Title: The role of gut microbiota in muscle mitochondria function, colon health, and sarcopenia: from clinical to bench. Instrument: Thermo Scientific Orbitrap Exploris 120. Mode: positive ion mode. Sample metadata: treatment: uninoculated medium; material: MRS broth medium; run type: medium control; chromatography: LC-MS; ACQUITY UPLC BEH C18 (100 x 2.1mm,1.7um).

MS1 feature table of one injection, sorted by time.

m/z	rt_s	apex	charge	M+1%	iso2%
380.2	115	1.7e6	-	-	-
298.1	115	1.3e6	-	-	-
753.5	115	1.1e6	1	52	-
975.1	115	1.0e6	-	-	-
821.2	115	9.5e5	-	-	-
430.3	115	6.8e5	-	-	-
186.1	116	6.3e6	-	-	-
777.2	116	3.9e6	1	43	-
599.4	116	8.7e5	-	-	-
184.1	116	8.4e5	-	-	-
569.4	116	6.7e5	-	-	-
845.8	116	5.7e5	-	-	-
320.1	116	5.6e5	-	-	-
88.1	116	5.2e6	-	-	-
641.9	116	1.4e6	-	-	-
845.6	116	5.7e5	-	-	-
792.2	117	3.3e6	1	18	-
169.1	117	2.9e6	-	-	-
316.2	117	1.8e6	1	20	-
768.2	117	1.1e6	-	-	-
208.1	117	7.7e5	-	-	-
163.1	117	7.4e5	-	-	-
253.2	118	3.0e6	-	-	-
791.8	118	3.0e6	-	-	-
86.1	118	2.6e6	-	-	-
526.3	118	2.4e6	-	-	-
792.5	118	2.4e6	-	-	-
641.4	118	2.3e6	-	-	-
227.1	118	1.8e6	-	-	-
655.8	118	1.7e6	-	-	-
670.8	118	1.7e6	-	-	-
685.1	118	1.5e6	-	-	-
350.2	118	1.5e6	-	-	-
753.1	118	1.4e6	-	-	-
526.8	118	1.4e6	-	-	-
202.1	118	9.6e5	-	-	-
185.2	118	9.0e5	-	-	-
441.3	118	8.4e5	-	-	-
997.1	118	8.0e5	-	-	-
354.1	118	7.9e5	-	-	-
856.3	118	7.3e5	-	-	-
461.3	118	6.7e5	-	-	-
737.8	118	5.9e5	-	-	-
339.2	118	5.7e5	-	-	-
908.6	118	5.4e5	-	-	-
474.3	118	4.4e6	1	18	-
376.2	118	2.8e6	1	28	-
201.1	118	2.1e6	-	-	-
670.4	118	1.6e6	-	-	-
452.3	118	1.6e6	-	-	-
767.8	118	1.4e6	-	-	-
338.2	118	1.3e6	-	-	-
836.2	118	1.2e6	1	28	20
309.1	118	1.2e6	1	27	-
598.6	118	6.8e5	-	-	-
738.1	118	6.4e5	-	-	-
505.3	118	5.8e5	-	-	-
496.8	119	5.5e6	-	-	-
806.9	119	2.8e6	1	17	-
806.5	119	2.2e6	1	42	-
554.3	119	2.1e6	-	-	-
807.2	119	2.0e6	-	-	-
474.8	119	1.9e6	-	-	-
685.4	119	1.7e6	-	-	-
548.8	119	1.6e6	-	-	-
243.1	119	9.4e5	-	-	-
554.8	119	8.4e5	-	-	-
835.9	119	7.7e5	1	57	-
1019.1	119	7.1e5	-	-	-
394.2	119	6.4e5	-	-	-
620.7	119	6.4e5	-	-	-
745.1	119	5.8e5	-	-	-
850.5	119	5.4e5	-	-	-
867.6	119	5.4e5	-	-	-
588.4	120	1.0e6	1	40	-
304.2	120	7.0e6	-	-	-
548.3	120	2.2e6	1	30	-
663.4	120	1.6e6	-	-	-
821.5	120	1.3e6	-	-	-
663.9	120	1.1e6	-	-	-
1018.6	120	1.0e6	-	-	-
287.1	120	1.0e6	-	-	-
753.1	120	9.1e5	-	-	-
686.1	120	8.9e5	-	-	-
797.2	120	8.4e5	-	-	-
850.9	120	8.4e5	-	-	-
194.1	120	7.6e5	-	-	-
752.5	120	7.2e5	-	-	-
700.1	121	1.4e6	-	-	-
700.5	121	1.2e6	-	-	-
821.2	121	1.2e6	-	-	-
821.9	121	9.4e5	-	-	-
850.5	121	7.9e5	-	-	-
865.9	121	6.5e5	-	-	-
851.2	121	6.2e5	-	-	-
112.1	122	3.1e6	-	-	-
455.2	122	2.9e6	-	-	-
308.2	122	2.9e6	-	-	-
216.1	122	1.3e6	-	-	-
729.5	122	1.2e6	-	-	-
674.8	122	1.1e6	-	-	-
674.4	122	9.6e5	1	57	-
250.1	122	8.1e5	-	-	-
199.1	122	8.1e5	-	-	-
836.5	122	7.0e5	-	-	-
356.2	122	4.4e6	1	21	-
188.1	122	2.2e6	-	-	-
225.2	122	1.8e6	-	-	-
797.2	122	1.7e6	-	-	-
699.8	122	1.5e6	-	-	-
781.8	122	1.5e6	-	-	-
378.2	122	1.1e6	-	-	-
715.1	122	1.0e6	-	-	-
576.9	122	8.4e5	-	-	-
865.6	122	7.1e5	1	73	-
653.7	122	5.4e5	-	-	-
570.4	123	2.4e6	1	20	-
570.9	123	1.5e6	-	-	-
542.8	123	1.4e6	-	-	-
767.2	123	1.3e6	-	-	-
714.5	123	1.2e6	-	-	-
689.1	123	1.2e6	1	23	-
689.5	123	1.0e6	-	-	-
729.8	123	1.0e6	-	-	-
752.8	123	9.3e5	-	-	-
142.1	123	8.9e5	-	-	-
808.5	123	7.3e5	-	-	-
401.3	123	7.2e5	-	-	-
672.9	123	6.1e5	-	-	-
254.1	123	5.9e5	-	-	-
215.1	124	2.8e6	-	-	-
796.8	124	2.4e6	-	-	-
316.2	124	1.4e6	-	-	-
259.1	124	1.1e6	-	-	-
729.1	124	1.0e6	-	-	-
550.8	124	9.3e5	-	-	-
543.3	124	8.5e5	-	-	-
730.1	124	7.9e5	-	-	-
689.8	124	7.8e5	-	-	-
552.3	124	7.5e5	-	-	-
1099.7	124	7.0e5	1	37	-
819.5	124	6.2e5	-	-	-
1019.6	124	5.4e5	-	-	-
273.1	124	2.5e6	1	21	-
346.2	124	1.9e6	-	-	-
797.5	124	1.6e6	-	-	-
767.5	124	1.3e6	-	-	-
704.1	124	9.7e5	-	-	-
565.3	124	8.9e5	-	-	-
819.3	124	7.0e5	-	-	-
704.5	124	6.9e5	-	-	-
328.2	124	5.8e5	-	-	-
261.1	125	4.0e6	-	-	-
283.1	125	2.2e6	-	-	-
754.2	125	1.3e6	-	-	-
266.1	125	9.7e5	-	-	-
754.5	125	9.0e5	-	-	-
547.3	125	7.1e5	-	-	-
299.1	125	6.8e5	-	-	-
247.1	125	5.7e5	-	-	-
258.1	126	4.0e6	-	-	-
123.1	126	3.9e6	-	-	-
631.1	126	2.6e6	1	26	-
753.8	126	1.4e6	1	51	-
1122.2	126	5.6e5	-	-	-
1121.7	126	5.4e5	-	-	-
350.2	126	5.3e5	-	-	-
129.1	126	6.3e6	-	-	-
236.1	126	4.3e6	-	-	-
768.8	126	2.8e6	-	-	-
592.4	126	2.1e6	-	-	-
798.5	126	2.0e6	-	-	-
782.2	126	1.9e6	-	-	-
769.2	126	1.9e6	-	-	-
714.8	126	1.5e6	-	-	-
782.5	126	1.5e6	-	-	-
718.8	126	1.4e6	1	57	-
718.5	126	1.3e6	1	59	-
719.1	126	1.3e6	-	-	-
819.5	126	1.2e6	-	-	-
551.2	126	1.1e6	-	-	-
620.9	126	9.5e5	-	-	-
830.5	126	8.7e5	1	39	-
368.2	126	8.4e5	-	-	-
819.8	126	8.4e5	-	-	-
744.5	126	7.9e5	-	-	-
707.4	126	7.2e5	1	61	-
801.6	126	6.0e5	-	-	-
759.5	126	5.9e5	-	-	-
880.2	126	5.8e5	-	-	-
295.2	127	6.6e6	1	18	-
307.0	127	4.7e6	-	-	-
826.2	127	3.7e6	-	-	-
811.5	127	3.6e6	-	-	-
768.5	127	3.0e6	1	48	-
181.1	127	2.8e6	1	14	-
825.9	127	2.8e6	-	-	-
797.2	127	2.6e6	-	-	-
811.8	127	2.4e6	-	-	-
796.5	127	2.2e6	-	-	-
